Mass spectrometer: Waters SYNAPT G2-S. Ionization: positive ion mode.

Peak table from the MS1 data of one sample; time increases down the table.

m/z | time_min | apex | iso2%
219.138 | 2.54 | 1.5e3 | -
323.147 | 2.54 | 1.3e3 | -
141.019 | 2.54 | 1.0e3 | -
170.061 | 2.62 | 3.2e3 | -
355.173 | 2.62 | 3.2e3 | -
451.158 | 2.62 | 2.2e3 | -
207.139 | 2.62 | 1.8e3 | -
201.165 | 2.68 | 3.1e3 | -
159.117 | 2.68 | 2.5e3 | -
131.086 | 2.68 | 2.3e3 | -
173.096 | 2.68 | 1.9e3 | -
163.112 | 2.68 | 1.8e3 | -
234.083 | 2.68 | 1.7e3 | -
217.124 | 2.68 | 1.6e3 | -
221.155 | 2.68 | 1.1e3 | -
279.095 | 2.76 | 1.5e3 | -
233.079 | 2.82 | 2.4e3 | -
197.081 | 2.82 | 2.1e3 | -
274.106 | 2.82 | 1.7e3 | -
195.088 | 2.82 | 6.9e2 | -
111.081 | 2.90 | 2.4e3 | -
421.110 | 2.90 | 2.4e3 | -
455.224 | 2.96 | 3.3e3 | -
239.127 | 2.96 | 2.9e3 | -
325.162 | 2.96 | 2.6e3 | -
122.028 | 2.96 | 2.3e3 | -
275.128 | 2.96 | 2.1e3 | -
297.168 | 2.96 | 1.8e3 | -
443.128 | 2.96 | 1.1e3 | -
335.149 | 2.96 | 9.1e2 | -
143.087 | 2.96 | 7.7e2 | -
299.147 | 2.96 | 6.7e2 | -
395.133 | 3.02 | 3.2e3 | -
241.106 | 3.02 | 3.1e3 | -
123.081 | 3.02 | 3.1e3 | -
431.134 | 3.02 | 2.7e3 | -
339.141 | 3.02 | 1.8e3 | -
465.172 | 3.10 | 1.9e3 | -
252.124 | 3.10 | 1.7e3 | -
187.112 | 3.10 | 1.4e3 | -
